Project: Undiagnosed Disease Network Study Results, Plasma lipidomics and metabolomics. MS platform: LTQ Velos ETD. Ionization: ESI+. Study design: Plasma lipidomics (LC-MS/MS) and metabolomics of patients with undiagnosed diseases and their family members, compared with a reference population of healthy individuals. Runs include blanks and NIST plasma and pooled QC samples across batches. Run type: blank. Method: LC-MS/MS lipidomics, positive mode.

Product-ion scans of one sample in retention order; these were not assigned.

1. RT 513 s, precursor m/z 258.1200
(240.1457,100); (241.2487,88); (216.9802,21); (176.1858,15); (215.0672,14); (198.1445,12); (228.2544,11); (186.0937,8); (182.1787,8); (213.8390,7); (124.0980,7); (175.0569,6); (215.8526,6); (86.0693,6); (178.0163,5); (194.0491,5); (156.1973,5); (171.1373,5); (104.0519,4); (235.0073,4); (123.0325,2)

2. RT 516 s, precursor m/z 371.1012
(266.9990,100); (355.0700,87); (285.0096,67); (281.0510,13); (149.0447,6); (299.0616,5); (339.0390,5); (268.9782,3); (223.0642,1); (133.0860,1); (128.9537,1); (91.0566,1); (167.0547,1)

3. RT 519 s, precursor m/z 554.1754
(537.4213,100); (536.4974,20); (371.1506,16); (469.1025,10); (496.2220,8); (493.9780,7); (518.3139,7); (495.2729,7); (473.0809,6); (378.2278,5); (548.2723,4); (287.2445,4); (377.2469,4); (471.4116,4); (468.3309,3); (519.3781,3); (535.5215,3); (440.3091,3); (477.4193,3); (545.1245,2); (497.0602,2); (341.7678,2); (327.2346,2); (467.3390,2); (403.3659,2); (175.1499,2); (299.3180,2); (192.8373,2); (538.2133,2); (472.2090,2); (389.8427,2); (268.1693,2); (441.3414,1); (507.7620,1); (438.2061,1); (546.0977,1)

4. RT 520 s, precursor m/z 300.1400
(282.3299,100); (240.0481,63); (283.3181,51); (258.1656,27); (165.2083,23); (100.0392,23); (226.2787,22); (183.0907,17); (270.0234,12); (281.2001,9); (129.0436,9); (186.1603,6)

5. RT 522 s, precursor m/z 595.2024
(535.2542,100); (577.5306,96); (537.2837,68); (513.1530,63); (576.7598,47); (578.5811,35); (550.9362,28); (510.0348,20); (536.5484,19); (586.6039,18); (479.0263,16); (453.1248,15); (523.3759,14); (463.4402,13); (355.3363,13); (557.0851,13); (559.2961,11); (553.1495,10); (465.2659,10); (483.3699,10); (585.9894,9); (492.1954,9); (379.4475,8); (419.2766,8); (344.1738,8); (283.2310,8); (532.2845,8); (297.3202,7); (564.2782,7); (449.2466,7); (457.3479,7); (497.2162,7); (455.1963,7); (506.5376,6); (367.3043,6); (587.3989,6)

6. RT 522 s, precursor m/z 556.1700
(133.0860,100); (370.3163,28); (177.1116,27); (538.3734,25); (371.2250,24); (445.4137,15); (266.9792,15); (471.3518,15); (308.1468,14); (412.2053,14); (367.1249,14); (266.0941,14); (281.9042,13); (164.1058,13); (514.2124,13)

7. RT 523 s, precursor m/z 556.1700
(539.4498,100); (538.4016,73); (371.2070,69); (498.1938,11); (537.2806,10); (496.1745,10); (513.0759,9); (547.3499,9); (373.1028,8); (520.2375,8); (548.0448,8); (499.0289,7); (497.1273,7); (177.1462,6); (474.7338,5); (377.2653,5); (327.2104,5); (199.1637,5); (512.0013,4); (473.8195,4); (471.0720,4); (263.2799,3); (323.2771,3); (519.2500,3); (148.0807,3); (489.3159,3); (368.7400,3); (525.1279,2); (133.0903,2); (471.8682,2); (311.3221,2); (287.2873,2); (415.2894,2); (325.1076,2); (414.2192,2); (385.1696,2)

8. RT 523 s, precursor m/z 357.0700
(269.0545,100); (266.9803,38); (268.0996,35); (287.0141,20); (181.0169,13); (340.9721,13); (285.9497,11); (339.2762,10); (296.7496,9); (298.9753,7); (321.1514,6); (202.8711,5); (285.2244,4); (293.7845,4); (153.0447,3); (119.9389,3); (338.3468,3); (314.0184,3); (314.8907,3); (277.3453,2); (281.1860,2); (225.1490,2); (274.8609,2); (81.0774,1); (149.1643,1); (287.8268,1); (221.0569,1); (320.2367,1); (330.1840,1); (316.1795,1); (239.2336,1)

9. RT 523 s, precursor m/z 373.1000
(357.0680,100); (268.9965,77); (287.0070,48); (283.2632,48); (186.0583,26); (266.9996,21); (267.9999,13); (283.0478,12); (285.0088,12); (284.2658,8); (286.0078,8); (115.0947,8); (300.1395,5); (182.9047,5); (314.7660,5); (115.9176,4); (336.8363,4)

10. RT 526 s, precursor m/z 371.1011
(266.9991,100); (355.0703,86); (285.0098,73); (281.0515,10); (149.0450,7); (268.9786,4); (299.0595,4); (133.0867,4); (339.0353,3); (268.2620,3); (128.9532,2); (145.8863,2); (271.2196,2); (307.9996,2); (199.1582,2); (205.7882,2); (144.0831,2); (99.8965,1); (317.6869,1); (357.2164,1); (135.0626,1)

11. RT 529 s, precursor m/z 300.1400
(282.2763,100); (283.1758,99); (178.2105,70); (128.9133,49); (240.1009,45); (258.8973,41); (242.8038,25); (131.0978,23); (199.0542,23); (159.0696,12); (215.1717,10); (281.2177,9); (182.0980,7)

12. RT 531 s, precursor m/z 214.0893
(196.1813,100); (197.2222,79); (186.1157,39); (173.0150,35); (179.1502,22); (109.1239,22); (130.1343,19); (168.1176,17); (124.0599,16); (171.1814,14); (161.1025,12); (81.0006,10); (199.2425,8); (98.9363,4)

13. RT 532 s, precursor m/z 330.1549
(330.1555,100); (186.0583,12); (145.1045,8); (258.0981,1)

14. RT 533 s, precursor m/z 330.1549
(186.0959,100); (312.2303,67); (244.9347,50); (313.2373,43); (145.1595,36); (288.0221,32); (272.0791,30); (248.1282,30); (288.8273,30); (270.7683,29); (128.9619,16); (258.1482,13); (265.2452,13); (267.3032,13); (137.0071,12); (169.1674,12); (273.1756,10); (173.2205,10); (300.0554,10); (187.1784,9); (253.0776,8); (242.0352,8); (121.0134,8); (252.0458,8); (283.2635,7); (255.1965,7); (132.1181,7); (294.1715,7); (287.1404,7); (284.0435,7); (158.0691,6); (160.0961,6); (213.1717,6); (175.0587,6); (293.2815,6); (188.1734,5)

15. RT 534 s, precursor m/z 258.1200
(241.1089,100); (197.9839,72); (217.0125,62); (215.2271,35); (202.0938,17); (216.1550,17); (200.1743,16); (214.0049,15); (230.2072,15); (168.1840,10); (186.1321,10); (239.1871,9); (159.1103,3); (57.9608,3)

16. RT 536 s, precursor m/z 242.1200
(182.2341,100); (224.2109,45); (225.1050,33); (201.0778,28); (57.0220,24); (200.2078,22); (199.1887,21); (219.0699,20); (185.1124,17); (81.0987,16); (198.1494,16); (223.1544,13); (178.1234,13); (112.9981,9); (100.0199,8); (232.1846,8); (194.1140,6); (143.1338,6); (107.0880,6); (124.0354,5); (121.0390,5); (154.1790,4); (57.9889,3)

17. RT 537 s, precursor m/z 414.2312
(301.0915,100); (397.2735,41); (396.4662,34); (357.1813,34); (328.9746,20); (302.2012,20); (354.1225,20); (331.7645,17); (262.9327,16); (354.9752,15); (356.1763,11); (373.1078,10); (311.3684,9); (333.0402,8); (267.1443,6); (378.3561,6); (371.1978,6); (351.1507,5); (129.1543,5); (314.3819,5); (189.0697,4); (255.1838,4); (369.3540,4); (269.3258,4); (370.2056,4); (297.3464,4); (172.1769,4); (307.2573,3); (245.0844,3); (260.1652,3); (144.9507,3); (353.2070,3); (256.1668,3)

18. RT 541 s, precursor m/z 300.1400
(283.3264,100); (239.9389,52); (264.9962,23); (70.0977,19); (272.1655,16); (254.1618,16); (214.1760,14); (269.0473,13); (193.0883,9)

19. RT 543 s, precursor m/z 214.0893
(196.0847,100); (173.1021,77); (97.1309,28); (157.0849,25); (101.1051,16); (185.2070,15); (99.0621,13); (153.1743,10); (206.0162,9); (197.1971,9)

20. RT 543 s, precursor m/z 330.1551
(330.1554,100); (186.0582,13); (145.1044,8); (258.0976,1)

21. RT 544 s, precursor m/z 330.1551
(186.0457,100); (312.2874,97); (311.3655,73); (272.2404,65); (270.2226,54); (145.1920,51); (268.3212,44); (244.9933,32); (258.2068,30); (248.0578,28); (321.3017,27); (269.3333,25); (252.0767,24); (288.9046,22); (287.0711,20); (294.0519,19); (199.1153,18); (288.0229,18); (187.1318,17); (123.0658,15); (171.1101,14); (285.1903,14); (302.8747,14); (86.1038,13); (215.1939,13); (207.9920,12); (217.2572,11); (257.1652,10); (255.1600,9); (301.6938,9); (295.0193,8); (254.1741,7); (213.2460,7); (201.0569,6); (283.3250,6); (157.0179,5)

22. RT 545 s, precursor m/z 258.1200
(240.1388,100); (198.0759,63); (239.2300,51); (186.1716,40); (168.1307,37); (155.8912,34); (241.1306,33); (241.7471,30); (222.2573,17); (217.8609,16); (232.7570,16); (62.0173,15); (235.0909,14); (158.1404,14); (162.1679,14); (223.1596,13); (170.8633,13); (187.0906,12); (131.1624,11); (209.9658,9); (226.0934,9); (187.9394,8); (184.2237,7); (58.9897,6); (125.1539,6); (198.8636,4)

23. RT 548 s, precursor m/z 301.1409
(301.1441,100); (245.0784,1)

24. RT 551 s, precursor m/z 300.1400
(283.2621,100); (282.2220,67); (239.9701,41); (218.0248,23); (80.9613,23); (168.0021,21); (276.8620,15); (262.0704,14); (176.1201,11); (200.0169,7); (226.0022,5)

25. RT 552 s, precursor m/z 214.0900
(196.1437,100); (100.1048,26); (153.8741,21); (138.1009,19); (158.0655,18); (152.9865,11); (156.0443,11); (179.1833,8); (186.1482,8); (130.1348,6); (83.1134,6)

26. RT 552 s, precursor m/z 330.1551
(330.1554,100); (186.0582,12); (145.1044,7); (258.0978,1)

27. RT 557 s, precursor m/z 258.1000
(240.2389,100); (241.2478,72); (216.9877,52); (215.1638,51); (173.1219,39); (213.1253,36); (239.2032,27); (197.0100,25); (198.1070,21); (229.9177,19); (214.0393,18); (143.1774,17); (216.1508,17); (146.0855,15); (140.1586,15); (221.1823,15); (159.1995,13); (226.1900,12); (129.0946,11); (59.0220,9); (233.0948,9); (186.1079,8); (183.1871,8); (168.0959,8); (191.0369,7); (171.1911,6); (222.1302,6); (72.0821,4); (242.0591,4); (76.0436,4)

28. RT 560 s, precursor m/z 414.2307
(301.1472,100); (397.2559,29); (395.2994,27); (396.2509,25); (328.9011,15); (302.0607,14); (357.1860,13); (354.1681,12); (324.2970,12); (311.3384,10); (356.3063,9); (377.9865,7); (296.0104,6); (331.9612,6); (406.1202,5); (383.8314,5); (326.9695,5); (378.9052,5); (282.0822,5); (274.8385,5); (355.0492,5); (329.7909,5); (270.2952,4); (261.0377,4); (171.0097,4); (309.2932,3); (411.3015,3); (188.9821,3); (373.0819,3); (236.1026,3); (263.0479,3); (312.9379,3); (297.7152,2); (181.1133,2); (369.4248,2)

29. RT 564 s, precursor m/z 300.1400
(282.1838,100); (240.1781,46); (256.0411,37); (283.1876,33); (245.1494,27); (203.1038,24); (218.9000,20); (276.8491,17); (226.0119,16); (258.0787,16); (162.9215,13); (157.2033,13); (256.7627,8); (272.1234,7); (200.1015,4)

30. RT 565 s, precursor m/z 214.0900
(157.0519,100); (196.0951,76); (88.0425,42); (186.1011,41); (158.1985,24); (156.0814,23); (173.0049,19); (139.1404,17); (178.8215,10); (169.0907,9); (122.0726,8); (137.0671,5)

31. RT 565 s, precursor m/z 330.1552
(330.1555,100); (186.0582,13); (145.1045,7); (258.0980,1)

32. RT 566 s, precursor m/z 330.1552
(312.3166,100); (258.0841,57); (269.1516,48); (270.2856,46); (271.2043,42); (313.1954,41); (186.1471,40); (272.2404,37); (252.1156,37); (268.2867,35); (145.1330,33); (244.0888,32); (311.3182,27); (244.9124,22); (288.9539,17); (248.0819,14); (121.0222,12); (198.2141,11); (287.0282,10); (274.6955,10); (298.2495,10); (162.0679,10); (283.2480,10); (253.1206,10); (201.1166,9); (128.9963,9); (157.1601,9); (187.9395,8); (230.2318,8); (310.1782,8); (173.0429,8); (203.0956,7); (197.1835,7); (159.1571,7); (288.2802,7); (149.1455,7)

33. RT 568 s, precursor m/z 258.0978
(240.1320,100); (216.9520,45); (216.2642,33); (239.1693,32); (215.2107,32); (241.1428,30); (183.2226,15); (186.0662,14); (214.0941,11); (123.1123,11); (111.0659,8); (213.2708,8); (212.2696,7); (125.0746,5); (152.2001,5); (220.0017,4); (114.0221,4); (184.1188,4); (201.2330,3); (187.0917,3); (228.9886,3); (198.9933,3); (137.1817,3); (197.1710,3); (59.9229,3); (92.0707,2)

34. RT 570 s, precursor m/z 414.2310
(301.1540,100); (397.3701,30); (302.1465,25); (396.3389,24); (354.1778,19); (357.1869,19); (263.0992,18); (311.3611,14); (328.9428,12); (395.2824,10); (171.0001,7); (372.1830,6); (356.1812,6); (369.7173,6); (325.3440,5); (189.0827,5); (326.0888,4); (355.0975,4); (353.2667,4); (271.3376,4); (382.3057,4); (378.2843,4); (330.0233,4); (389.9564,4); (327.1162,3); (368.3685,3); (335.0975,3); (292.7361,3); (191.9724,3); (236.8262,3); (338.4138,3); (295.2936,3); (308.2159,3); (386.2957,2); (268.1412,2); (164.9641,2)

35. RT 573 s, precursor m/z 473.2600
(417.1988,100); (415.0128,43); (455.2999,38); (413.0213,21); (390.8380,19); (429.0122,16); (456.3809,12); (414.0054,9); (320.9763,7); (454.0670,7); (385.3957,6); (315.0796,6); (388.8644,6); (409.7090,6); (353.1503,5); (391.8777,5); (357.1268,5); (358.0368,5); (411.2576,5); (437.0902,4); (431.2710,4); (347.1655,4); (256.2025,3); (387.9582,3); (398.2241,3); (249.0180,3); (143.0034,3); (255.0616,3); (296.9781,3); (341.2308,3); (397.3872,3); (383.7568,3); (438.1161,3); (311.1069,3); (371.1000,3); (465.3066,2)

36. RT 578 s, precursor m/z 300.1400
(282.2411,100); (283.1221,56); (86.1115,34); (114.1053,22); (271.2089,22); (174.1437,21); (240.0540,21); (168.0607,20); (241.0715,16); (244.1225,14); (123.0829,13); (223.2382,11); (150.1909,10); (229.1935,9); (259.0068,8); (145.0234,6); (247.1548,6); (155.8876,5); (241.9279,4); (141.9391,4)

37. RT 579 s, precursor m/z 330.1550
(330.1553,100); (186.0581,13); (145.1044,8); (258.0978,1)

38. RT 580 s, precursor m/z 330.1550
(186.0708,100); (312.3118,91); (311.3860,40); (313.2183,39); (247.1461,33); (272.0863,24); (270.3106,20); (253.8852,20); (274.1684,17); (248.0809,17); (258.0777,16); (129.0334,14); (255.2012,14); (271.0956,13); (272.9102,13); (243.2528,12); (140.1769,11); (99.0500,11); (260.9081,10); (297.1419,9); (294.0063,9); (302.0402,9); (223.1752,9); (251.1122,8); (133.0455,8); (283.1830,7); (194.9973,7); (178.0903,7); (286.0495,6); (167.1199,6); (320.3480,6); (249.3001,6); (316.1374,6); (253.0100,5); (245.1468,5); (169.2166,4)

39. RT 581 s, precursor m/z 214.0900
(196.2232,100); (122.0558,64); (173.0466,60); (171.0928,42); (155.1844,42); (196.9920,38); (158.0154,24); (168.0410,23); (100.0588,23); (128.0341,13); (88.0986,9)

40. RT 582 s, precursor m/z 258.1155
(241.1359,100); (197.9108,64); (240.1849,53); (215.2738,47); (199.9258,27); (209.9998,26); (80.9367,19); (211.2289,19); (224.8731,18); (161.0698,17); (228.0040,16); (186.1014,13); (185.0164,12); (202.1782,12); (234.9853,11); (214.1363,10); (148.1893,8); (129.1725,6); (163.0302,6); (93.0839,5)
